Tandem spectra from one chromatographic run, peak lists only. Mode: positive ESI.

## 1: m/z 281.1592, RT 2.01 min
188.070,1.000
146.060,0.359
118.066,0.273
144.079,0.245
120.084,0.239
235.108,0.217
142.063,0.205
260.136,0.174
123.052,0.168
218.141,0.157
116.073,0.142
265.135,0.142
170.060,0.140
133.090,0.134
210.123,0.134
147.062,0.125
263.108,0.125
228.080,0.122
234.114,0.122
88.043,0.120
197.130,0.120
186.118,0.117
209.123,0.111
102.059,0.108
234.051,0.108
233.107,0.105
148.119,0.103
209.082,0.103
259.134,0.103
86.098,0.100
114.064,0.100
206.121,0.100
246.203,0.100
173.072,0.097
200.138,0.097
257.243,0.097

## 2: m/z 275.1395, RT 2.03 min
275.137,1.000
86.098,0.280
273.184,0.208
84.082,0.182
146.118,0.157
116.069,0.155
257.148,0.155
104.053,0.119
132.083,0.117
169.075,0.107
120.080,0.105
254.119,0.103
243.189,0.095
176.071,0.089
258.084,0.087
258.832,0.087
168.082,0.083
210.152,0.083
170.050,0.081
197.129,0.081
236.103,0.081
273.118,0.081
198.061,0.079
188.067,0.071
179.076,0.069
215.050,0.069
250.130,0.069
126.014,0.067
241.204,0.067
262.780,0.067
219.154,0.065
256.985,0.065
166.122,0.063
178.131,0.063
199.995,0.063
250.882,0.063

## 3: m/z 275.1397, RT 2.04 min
273.181,1.000
275.140,0.973
86.100,0.428
120.079,0.357
257.083,0.312
130.088,0.281
259.114,0.254
269.142,0.250
84.080,0.219
226.125,0.219
88.007,0.210
116.072,0.210
273.236,0.210
239.085,0.205
223.106,0.196
273.128,0.192
244.167,0.183
132.098,0.174
141.119,0.165
196.077,0.165
256.113,0.165
257.149,0.165
144.078,0.161
127.116,0.156
266.131,0.156
164.057,0.152
165.090,0.147
202.092,0.147
256.998,0.147
133.106,0.143
160.082,0.143
265.167,0.143
197.091,0.138
146.061,0.134
242.105,0.134
160.046,0.130

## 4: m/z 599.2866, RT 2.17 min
599.285,1.000
159.114,0.560
187.108,0.386
136.074,0.340
597.270,0.230
597.246,0.217
596.286,0.183
596.319,0.179
506.244,0.178
207.066,0.167
596.232,0.166
596.812,0.159
595.809,0.142
213.123,0.140
597.312,0.140
234.145,0.139
208.069,0.130
311.160,0.129
597.362,0.127
219.133,0.120
270.071,0.115
374.137,0.110
490.236,0.107
228.096,0.105
171.116,0.103
302.134,0.103
420.207,0.102
313.195,0.100
539.266,0.100
508.653,0.098
557.247,0.098
204.100,0.096
327.161,0.095
467.195,0.095
186.122,0.093
245.142,0.093

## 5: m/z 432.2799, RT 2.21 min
415.256,1.000
432.283,0.902
86.098,0.417
89.061,0.350
430.216,0.322
116.072,0.245
430.245,0.239
129.104,0.212
84.079,0.201
194.128,0.196
300.150,0.172
187.072,0.156
416.283,0.152
130.086,0.150
201.124,0.143
173.126,0.141
143.117,0.138
170.056,0.138
418.141,0.138
412.164,0.134
315.162,0.132
301.141,0.130
422.208,0.125
141.062,0.123
225.097,0.123
159.093,0.118
299.136,0.118
322.129,0.116
368.198,0.116
429.923,0.116
133.059,0.114
255.070,0.114
288.139,0.112
280.117,0.109
288.190,0.109
136.077,0.107

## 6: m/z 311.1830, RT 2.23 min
311.182,1.000
309.179,0.208
86.096,0.202
293.173,0.129
156.081,0.122
309.137,0.086
242.190,0.081
254.097,0.081
279.160,0.079
290.192,0.077
263.018,0.076
134.099,0.070
190.043,0.069
213.029,0.069
108.069,0.067
237.140,0.065
153.035,0.063
164.053,0.063
242.027,0.063
244.175,0.063
152.073,0.060
203.089,0.060
232.061,0.060
271.075,0.060
169.090,0.058
195.090,0.058
286.166,0.058
297.805,0.058
84.047,0.057
203.184,0.057
286.962,0.057
167.088,0.055
175.106,0.055
198.095,0.055
287.682,0.055
306.212,0.055

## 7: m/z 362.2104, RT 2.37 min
201.124,1.000
229.118,0.920
231.117,0.683
362.208,0.671
203.121,0.610
360.215,0.490
86.097,0.395
158.100,0.254
247.127,0.243
132.103,0.242
215.137,0.225
360.184,0.225
231.170,0.220
120.081,0.168
360.688,0.144
199.138,0.122
87.099,0.105
159.083,0.103
184.112,0.098
232.173,0.098
187.101,0.095
171.147,0.092
166.086,0.090
342.072,0.090
287.167,0.084
123.052,0.083
175.113,0.083
88.044,0.078
104.054,0.078
116.069,0.078
319.110,0.076
346.683,0.075
243.161,0.073
289.947,0.072
360.150,0.070
153.074,0.069

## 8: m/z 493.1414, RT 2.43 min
395.167,1.000
493.144,0.799
396.170,0.339
491.243,0.309
86.098,0.307
120.081,0.297
491.273,0.285
261.129,0.282
223.158,0.280
491.227,0.280
229.155,0.255
221.129,0.235
142.087,0.230
262.130,0.223
490.268,0.218
166.088,0.188
228.136,0.188
217.114,0.186
184.100,0.181
136.073,0.176
84.082,0.171
474.270,0.171
201.124,0.166
263.141,0.166
143.119,0.156
479.286,0.156
490.154,0.151
374.181,0.149
246.122,0.146
475.262,0.146
187.072,0.141
277.089,0.139
129.101,0.136
283.150,0.136
386.172,0.136
451.176,0.134

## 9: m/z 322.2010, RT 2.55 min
322.197,1.000
222.150,0.286
267.196,0.239
126.093,0.196
252.098,0.196
313.120,0.196
136.075,0.184
302.167,0.184
84.082,0.177
302.106,0.177
120.081,0.169
130.063,0.169
132.107,0.169
122.020,0.165
93.070,0.161
204.141,0.161
315.172,0.161
228.087,0.157
162.089,0.153
237.124,0.153
278.120,0.153
290.148,0.153
211.081,0.145
121.027,0.137
134.045,0.137
86.100,0.133
155.088,0.133
201.122,0.133
133.070,0.129
213.115,0.129
298.164,0.129
305.064,0.129
146.055,0.125
229.025,0.125
234.147,0.125
275.151,0.125

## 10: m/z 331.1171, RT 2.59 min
149.058,1.000
329.157,0.500
331.120,0.284
161.063,0.216
313.103,0.189
214.114,0.176
205.100,0.168
84.083,0.157
162.061,0.141
267.105,0.141
123.044,0.132
314.080,0.130
132.048,0.124
313.134,0.116
129.107,0.114
295.154,0.114
233.167,0.111
110.072,0.103
128.106,0.103
181.091,0.103
329.247,0.103
181.054,0.100
266.165,0.100
157.198,0.097
329.101,0.097
209.080,0.095
128.074,0.089
243.063,0.089
121.068,0.086
208.105,0.086
231.164,0.086
82.064,0.084
128.060,0.084
185.126,0.084
218.080,0.084
125.056,0.081

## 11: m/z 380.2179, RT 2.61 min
187.144,1.000
380.222,0.516
215.138,0.472
86.095,0.432
120.079,0.259
378.158,0.255
166.087,0.234
261.157,0.208
216.141,0.185
84.082,0.180
378.213,0.166
233.154,0.135
378.713,0.135
199.110,0.131
84.044,0.117
293.135,0.110
373.157,0.110
164.075,0.105
265.159,0.103
362.187,0.103
156.084,0.100
256.113,0.100
319.663,0.100
143.120,0.098
186.091,0.096
306.161,0.096
148.063,0.093
199.179,0.093
344.145,0.093
191.083,0.089
249.097,0.089
347.705,0.089
283.122,0.086
292.141,0.086
295.175,0.086
102.056,0.082

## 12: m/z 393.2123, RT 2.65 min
228.136,1.000
391.232,0.687
393.212,0.642
200.141,0.560
391.198,0.534
120.080,0.437
263.096,0.369
391.141,0.306
235.102,0.284
345.135,0.284
86.096,0.272
376.188,0.250
147.116,0.228
276.133,0.213
110.071,0.209
259.154,0.209
141.108,0.198
330.166,0.198
136.080,0.194
375.191,0.190
102.057,0.183
167.075,0.183
289.687,0.183
328.189,0.183
116.068,0.179
295.159,0.179
182.079,0.172
218.093,0.168
301.124,0.168
129.101,0.164
385.230,0.164
300.181,0.160
311.139,0.160
163.069,0.157
203.110,0.157
294.234,0.157

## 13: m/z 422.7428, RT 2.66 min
201.123,1.000
422.742,0.389
86.099,0.352
229.116,0.321
147.115,0.206
244.092,0.172
156.099,0.128
129.102,0.125
260.198,0.107
357.182,0.093
202.126,0.087
421.147,0.080
159.077,0.071
199.072,0.065
183.112,0.065
201.068,0.064
110.074,0.061
166.084,0.061
200.143,0.061
130.086,0.060
230.121,0.059
155.084,0.054
244.055,0.053
421.199,0.052
141.102,0.051
226.080,0.051
405.207,0.049
184.099,0.048
215.134,0.048
404.240,0.048
227.064,0.047
334.157,0.047
421.233,0.046
221.107,0.045
339.165,0.045
197.131,0.044

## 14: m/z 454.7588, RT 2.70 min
454.757,1.000
189.088,0.272
161.092,0.259
147.114,0.234
229.158,0.209
453.230,0.208
86.096,0.196
136.076,0.192
129.102,0.169
120.081,0.166
263.101,0.157
187.108,0.119
445.753,0.115
229.121,0.109
452.256,0.109
235.104,0.108
446.250,0.108
326.102,0.103
452.173,0.102
201.126,0.090
260.197,0.090
444.672,0.089
88.040,0.087
116.070,0.087
143.081,0.087
170.062,0.086
350.139,0.086
386.227,0.086
128.067,0.084
169.078,0.084
254.150,0.084
121.085,0.083
449.198,0.083
122.028,0.081
363.198,0.080
102.056,0.077

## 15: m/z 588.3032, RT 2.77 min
86.096,1.000
200.140,0.647
120.082,0.582
228.136,0.455
215.139,0.370
129.103,0.365
585.345,0.360
513.746,0.319
213.124,0.314
173.130,0.280
585.286,0.275
136.075,0.265
514.246,0.258
201.125,0.248
175.122,0.246
229.149,0.243
245.186,0.231
226.119,0.214
579.292,0.212
159.078,0.190
217.124,0.187
132.100,0.185
171.111,0.185
158.085,0.180
242.116,0.173
156.079,0.168
358.188,0.168
586.335,0.168
481.261,0.165
515.226,0.165
357.171,0.163
471.266,0.163
586.792,0.161
228.089,0.158
205.096,0.156
585.203,0.153

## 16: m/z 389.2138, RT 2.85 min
389.217,1.000
258.124,0.945
159.092,0.873
86.099,0.610
130.064,0.538
170.061,0.458
387.242,0.415
372.201,0.360
308.197,0.301
132.083,0.288
158.094,0.275
230.134,0.271
180.097,0.254
191.113,0.246
303.189,0.237
160.097,0.233
110.071,0.220
213.102,0.220
241.091,0.212
219.112,0.208
387.173,0.208
120.084,0.203
360.195,0.203
118.088,0.199
183.092,0.191
171.115,0.182
224.097,0.182
157.099,0.178
258.087,0.178
265.082,0.178
342.205,0.178
228.141,0.174
372.152,0.174
387.391,0.169
181.089,0.165
223.134,0.165

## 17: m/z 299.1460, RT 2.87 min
281.119,1.000
135.081,0.834
133.065,0.747
179.067,0.451
147.066,0.440
205.082,0.390
263.106,0.329
178.093,0.238
187.075,0.231
161.059,0.227
233.119,0.220
83.048,0.213
165.084,0.199
261.149,0.199
111.046,0.188
283.179,0.188
281.080,0.184
129.054,0.173
279.217,0.173
282.122,0.162
297.129,0.155
107.088,0.148
107.048,0.141
267.180,0.141
283.097,0.141
130.087,0.137
145.058,0.137
175.048,0.134
206.095,0.134
235.110,0.134
244.768,0.126
207.094,0.123
239.105,0.123
271.787,0.123
120.050,0.119
275.800,0.119

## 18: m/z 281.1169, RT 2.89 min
281.117,1.000
107.050,0.276
161.061,0.217
133.065,0.177
187.074,0.155
233.082,0.146
253.116,0.134
124.077,0.124
90.054,0.109
86.096,0.106
137.062,0.106
279.165,0.106
149.077,0.099
245.086,0.096
257.948,0.096
193.079,0.093
228.085,0.093
231.116,0.093
239.172,0.093
89.022,0.090
265.184,0.087
194.065,0.084
207.071,0.084
247.172,0.084
138.137,0.081
145.061,0.081
199.111,0.081
221.159,0.081
237.086,0.081
239.102,0.081
120.071,0.078
177.058,0.078
206.047,0.078
234.126,0.078
217.010,0.075
219.094,0.075

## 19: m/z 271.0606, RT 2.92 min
271.061,1.000
228.101,0.092
253.046,0.074
86.098,0.071
197.058,0.061
158.095,0.057
224.177,0.055
269.116,0.055
219.105,0.052
229.146,0.052
249.119,0.052
252.157,0.052
261.080,0.052
193.101,0.051
262.708,0.051
265.788,0.051
75.049,0.048
87.101,0.048
117.038,0.048
133.077,0.048
256.126,0.048
215.065,0.047
224.042,0.047
169.068,0.045
265.075,0.045
171.028,0.044
173.071,0.044
214.066,0.044
224.134,0.044
162.100,0.042
255.147,0.042
135.106,0.041
149.053,0.041
172.059,0.041
263.149,0.041
191.069,0.040

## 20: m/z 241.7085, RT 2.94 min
107.088,1.000
179.104,0.961
93.070,0.942
204.760,0.904
219.176,0.865
227.196,0.846
169.101,0.789
168.142,0.750
224.135,0.731
167.122,0.711
239.180,0.711
233.189,0.692
177.107,0.654
199.165,0.635
141.103,0.615
233.133,0.615
161.114,0.577
84.082,0.558
170.082,0.539
112.073,0.519
159.122,0.519
240.117,0.500
145.104,0.481
211.145,0.481
214.170,0.481
216.153,0.461
223.154,0.442
236.196,0.442
97.990,0.423

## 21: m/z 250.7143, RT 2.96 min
242.212,1.000
233.197,0.604
175.145,0.208
233.150,0.200
133.102,0.192
214.181,0.192
187.149,0.177
179.058,0.173
208.094,0.173
241.128,0.161
130.931,0.153
173.131,0.145
128.044,0.141
194.129,0.133
176.171,0.125
171.087,0.122
228.139,0.122
234.184,0.122
85.064,0.118
231.110,0.118
156.149,0.114
166.084,0.114
169.068,0.114
187.166,0.114
202.094,0.114
206.082,0.114
112.077,0.110
219.162,0.110

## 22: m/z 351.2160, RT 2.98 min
315.193,1.000
333.209,0.742
297.186,0.702
351.212,0.522
251.177,0.413
316.197,0.368
334.200,0.259
333.141,0.253
349.186,0.244
269.186,0.236
169.097,0.228
119.084,0.191
247.154,0.171
332.265,0.163
257.148,0.160
276.078,0.155
84.082,0.152
323.238,0.146
198.137,0.141
170.083,0.135
215.176,0.135
173.135,0.132
304.189,0.132
159.118,0.129
270.191,0.129
213.164,0.126
271.204,0.126
155.120,0.124
227.144,0.115
251.124,0.112
309.144,0.112
272.830,0.110
167.019,0.104
187.106,0.104
210.147,0.104
234.155,0.101

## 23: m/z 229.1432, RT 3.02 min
229.143,1.000
216.141,0.140
163.943,0.132
193.125,0.127
221.999,0.117
85.089,0.114
212.089,0.104
210.056,0.098
146.051,0.093
164.039,0.093
184.075,0.091
158.100,0.086
136.079,0.083
211.130,0.083
91.057,0.080
170.086,0.078
204.963,0.078
163.060,0.073
177.071,0.073
84.082,0.070
192.159,0.070
187.142,0.067
199.176,0.067
222.038,0.067
225.095,0.067
91.039,0.065
123.118,0.065
131.086,0.065
147.049,0.065
182.112,0.065
159.966,0.062
214.072,0.062
119.087,0.060
124.967,0.060
138.087,0.060
147.122,0.060

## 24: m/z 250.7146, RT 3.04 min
250.717,1.000
242.210,0.701
233.196,0.479
159.118,0.346
249.157,0.253
83.087,0.244
234.146,0.226
119.085,0.217
165.135,0.203
212.147,0.203
177.131,0.194
181.092,0.189
242.065,0.184
149.127,0.180
206.099,0.180
121.077,0.171
203.177,0.171
208.179,0.171
123.102,0.166
203.147,0.161
155.088,0.152
172.142,0.152
97.126,0.147
105.072,0.147
146.125,0.147
168.136,0.147
218.163,0.147
234.272,0.147
160.121,0.134
188.174,0.134
193.120,0.134
226.043,0.134
229.206,0.129
173.048,0.124
180.083,0.124
187.132,0.124

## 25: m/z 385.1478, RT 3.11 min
385.147,1.000
383.208,0.200
86.098,0.087
383.128,0.057
309.133,0.054
120.082,0.052
272.114,0.050
313.179,0.047
205.095,0.042
365.139,0.042
102.054,0.040
267.083,0.035
336.083,0.034
229.140,0.033
370.124,0.033
171.116,0.032
286.100,0.032
117.056,0.032
266.145,0.032
155.065,0.031
181.074,0.031
297.179,0.031
299.105,0.031
351.230,0.031
378.153,0.031
383.249,0.031
135.081,0.030
143.096,0.029
310.173,0.029
115.080,0.028
151.044,0.028
253.102,0.028
278.218,0.028
322.228,0.028
167.036,0.027

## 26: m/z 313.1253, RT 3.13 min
313.125,1.000
293.209,0.141
209.091,0.058
149.061,0.044
275.201,0.044
248.078,0.043
199.067,0.042
235.074,0.040
126.090,0.038
175.054,0.038
296.729,0.038
240.117,0.037
311.215,0.036
185.163,0.032
271.169,0.032
137.094,0.031
261.089,0.031
301.129,0.031
311.197,0.031
190.123,0.030
203.098,0.030
251.073,0.030
194.089,0.029
288.996,0.029
293.173,0.029
128.104,0.028
130.075,0.028
205.096,0.028
211.143,0.028
221.134,0.028
257.117,0.028
297.081,0.028
161.100,0.027
198.114,0.027
201.091,0.027
264.091,0.027

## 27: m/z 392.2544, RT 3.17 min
227.175,1.000
392.258,1.000
199.180,0.981
86.097,0.878
233.168,0.509
261.160,0.411
390.227,0.346
120.082,0.318
197.132,0.313
327.120,0.299
390.271,0.276
321.676,0.262
161.090,0.252
229.159,0.252
390.157,0.243
341.138,0.229
166.056,0.224
357.178,0.220
223.136,0.206
328.085,0.206
372.182,0.206
390.194,0.201
101.079,0.196
245.179,0.196
384.883,0.196
116.070,0.192
137.052,0.187
203.125,0.187
321.241,0.187
303.170,0.182
149.058,0.178
243.995,0.178
372.264,0.178
219.070,0.173
261.186,0.173
355.120,0.173

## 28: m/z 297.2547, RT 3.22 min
270.239,1.000
270.740,0.377
112.112,0.249
297.252,0.146
271.244,0.126
233.172,0.115
284.118,0.115
141.064,0.110
261.185,0.110
165.135,0.106
129.138,0.102
199.152,0.099
216.198,0.095
132.079,0.093
149.095,0.088
237.174,0.086
175.110,0.079
192.163,0.075
226.137,0.075
286.696,0.075
265.074,0.073
275.119,0.073
287.101,0.073
171.070,0.071
206.090,0.071
280.244,0.068
119.044,0.066
224.044,0.066
290.160,0.066
227.140,0.064
247.047,0.064
279.152,0.064
133.978,0.062
166.086,0.062
234.055,0.062
81.073,0.060

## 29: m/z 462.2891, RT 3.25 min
150.059,1.000
287.199,0.161
133.031,0.138
104.052,0.093
151.043,0.074
84.080,0.070
86.097,0.067
102.053,0.067
120.078,0.064
460.310,0.062
197.157,0.061
263.093,0.060
132.098,0.059
133.095,0.058
460.252,0.056
134.029,0.054
159.103,0.054
166.086,0.054
320.155,0.054
420.284,0.054
441.227,0.053
158.093,0.052
143.105,0.051
328.155,0.049
417.160,0.049
84.044,0.047
129.093,0.047
213.168,0.047
445.136,0.047
152.047,0.046
255.181,0.046
302.170,0.046
156.068,0.044
286.075,0.044
137.023,0.043
157.098,0.043

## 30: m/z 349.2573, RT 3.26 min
313.183,1.000
295.225,0.932
277.216,0.684
135.114,0.594
331.243,0.586
331.193,0.504
347.206,0.504
133.101,0.481
267.171,0.459
293.215,0.451
85.066,0.436
117.068,0.398
257.162,0.398
133.066,0.383
147.119,0.383
277.167,0.383
165.056,0.368
189.097,0.361
159.117,0.353
296.232,0.353
326.106,0.353
165.127,0.331
227.105,0.331
245.123,0.331
137.091,0.323
311.133,0.323
149.113,0.316
217.122,0.316
286.088,0.316
311.197,0.308
314.242,0.301
211.089,0.293
149.146,0.286
314.184,0.286
105.071,0.278
213.160,0.278

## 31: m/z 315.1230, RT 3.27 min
315.125,1.000
297.110,0.729
133.065,0.495
298.114,0.211
123.046,0.162
279.208,0.144
313.078,0.131
149.059,0.117
299.196,0.108
313.218,0.108
133.100,0.095
159.081,0.095
269.124,0.095
86.098,0.088
303.187,0.083
299.126,0.082
137.058,0.080
241.110,0.080
165.060,0.076
288.713,0.076
195.056,0.070
107.050,0.067
223.150,0.067
263.806,0.067
313.112,0.065
189.052,0.062
155.084,0.061
215.148,0.061
79.056,0.059
180.097,0.059
194.080,0.059
279.114,0.059
162.075,0.055
203.066,0.055
255.221,0.055
303.032,0.055

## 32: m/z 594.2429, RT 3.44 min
572.257,1.000
478.264,0.968
460.253,0.483
514.283,0.456
129.100,0.443
208.062,0.403
229.159,0.316
86.099,0.313
592.260,0.268
335.240,0.255
592.330,0.241
594.242,0.239
592.303,0.231
213.122,0.220
479.267,0.207
461.247,0.202
480.268,0.202
554.253,0.194
591.306,0.186
496.258,0.183
228.139,0.172
591.271,0.170
318.227,0.164
518.224,0.164
536.245,0.162
215.144,0.154
401.169,0.151
428.241,0.149
477.245,0.149
592.215,0.146
185.097,0.143
408.222,0.141
592.410,0.141
227.141,0.138
565.813,0.138
592.192,0.138

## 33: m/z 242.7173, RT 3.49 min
236.198,1.000
234.206,0.747
161.131,0.736
146.177,0.615
223.139,0.561
147.122,0.417
162.140,0.406
208.149,0.385
171.069,0.374
221.133,0.374
231.199,0.363
176.058,0.352
233.066,0.352
112.075,0.330
204.109,0.330
219.179,0.330
146.122,0.319
174.116,0.319
130.055,0.308
205.092,0.286
208.181,0.286
140.101,0.275
221.964,0.275
148.125,0.264
178.105,0.264
220.156,0.264
174.143,0.253
189.126,0.253
225.145,0.253
105.075,0.242
113.962,0.242
129.138,0.242
240.124,0.242

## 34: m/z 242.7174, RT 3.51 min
81.071,1.000
161.132,0.958
163.151,0.872
112.080,0.830
172.119,0.809
185.118,0.809
161.091,0.745
236.195,0.724
126.046,0.681
191.083,0.681
214.132,0.681
234.202,0.681
143.075,0.659
119.089,0.638
152.127,0.638
181.117,0.638
207.133,0.617
220.169,0.617
118.071,0.596
132.107,0.596
135.122,0.596
160.045,0.596
199.153,0.596
145.117,0.553
147.117,0.553
131.086,0.532
168.075,0.532
221.117,0.532
233.198,0.532
107.087,0.511
220.064,0.511
102.054,0.489

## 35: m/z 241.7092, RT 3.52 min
233.195,1.000
187.151,0.507
145.100,0.352
239.181,0.300
159.129,0.248
155.134,0.233
234.206,0.230
178.141,0.211
112.078,0.207
198.165,0.193
147.115,0.178
237.204,0.178
200.155,0.174
156.069,0.167
93.071,0.159
240.180,0.159
199.160,0.156
211.149,0.156
201.104,0.152
218.105,0.152
223.100,0.148
115.110,0.144
170.141,0.144
199.184,0.144
135.079,0.137
217.072,0.137
207.169,0.133
232.048,0.133
209.091,0.130

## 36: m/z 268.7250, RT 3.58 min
242.212,1.000
233.197,0.427
251.215,0.077
185.144,0.069
147.118,0.065
239.181,0.061
157.099,0.058
179.151,0.052
178.140,0.052
107.084,0.049
95.087,0.049
83.085,0.048
187.156,0.047
183.114,0.042
199.145,0.041
119.086,0.038
140.106,0.037
159.117,0.035
145.099,0.034
186.157,0.032
211.149,0.032
198.158,0.031
171.118,0.030
213.164,0.029
105.066,0.029
234.194,0.028
192.152,0.028
209.132,0.027
161.131,0.027
170.108,0.027
168.143,0.026
143.086,0.025
106.095,0.024
196.166,0.024
112.074,0.024
131.083,0.024

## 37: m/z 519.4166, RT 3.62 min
519.416,1.000
448.342,0.290
480.277,0.120
481.280,0.080
126.022,0.059
449.345,0.058
516.380,0.043
462.269,0.043
463.276,0.031
337.256,0.026
355.266,0.024
517.383,0.022
159.120,0.020
482.286,0.019
319.245,0.016
147.117,0.015
448.289,0.015
161.135,0.014
450.351,0.014
237.164,0.012
338.256,0.012
185.133,0.012
175.116,0.010
227.142,0.010
86.094,0.010
175.146,0.010
199.146,0.009
227.178,0.009
211.149,0.009
498.297,0.009
464.272,0.008
356.268,0.008
187.108,0.007
145.100,0.007
450.274,0.007
156.079,0.007

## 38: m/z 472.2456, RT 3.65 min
180.102,1.000
472.245,0.712
347.161,0.424
303.170,0.260
181.104,0.115
348.165,0.106
124.074,0.083
304.173,0.063
168.067,0.061
120.081,0.050
469.306,0.046
140.070,0.034
453.296,0.025
156.078,0.025
470.317,0.023
187.148,0.022
166.087,0.021
136.077,0.020
138.092,0.020
470.256,0.020
111.076,0.019
451.159,0.019
179.095,0.018
187.111,0.017
188.120,0.017
263.113,0.017
470.209,0.016
169.100,0.015
255.832,0.015
387.193,0.015
199.147,0.015
77.042,0.015
213.160,0.015
395.108,0.014
179.125,0.014
268.715,0.014

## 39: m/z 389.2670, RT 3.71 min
353.248,1.000
147.122,0.903
141.069,0.764
277.163,0.677
104.071,0.667
387.234,0.645
215.151,0.624
335.206,0.602
86.097,0.592
340.699,0.592
371.261,0.570
291.197,0.559
107.085,0.538
387.199,0.538
121.101,0.506
277.183,0.506
371.218,0.506
145.096,0.484
180.105,0.484
204.152,0.484
337.071,0.484
387.109,0.484
209.129,0.473
95.085,0.452
121.085,0.441
369.242,0.441
234.078,0.409
343.241,0.409
368.167,0.398
387.269,0.398
250.715,0.387
344.242,0.387
351.232,0.387
131.070,0.376
147.082,0.376
167.035,0.376

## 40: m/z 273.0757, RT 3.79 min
273.074,1.000
123.042,0.333
179.035,0.271
255.063,0.215
165.059,0.189
147.042,0.141
250.134,0.118
120.058,0.108
253.193,0.090
262.149,0.086
137.056,0.084
151.039,0.082
180.037,0.078
258.158,0.072
242.109,0.070
181.085,0.068
231.067,0.068
242.164,0.066
222.106,0.064
229.081,0.064
241.147,0.064
170.042,0.060
182.097,0.060
265.234,0.060
121.066,0.058
133.091,0.058
177.195,0.058
252.135,0.058
153.014,0.056
216.099,0.056
256.065,0.056
269.771,0.056
241.122,0.054
125.091,0.052
107.054,0.048
159.113,0.048

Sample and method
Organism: Mus musculus
MS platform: maXis
Study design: Untargeted metabolomics of mouse tissues (feces, cecum, small and fetal intestine, placenta, brain) in a murine model of autism. Dams were given Streptococcus or saline, and PIC or saline control treatments, and offspring and maternal samples were profiled.
Treatment: saline control
Material: cecum
Data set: CalTech murine model autism study
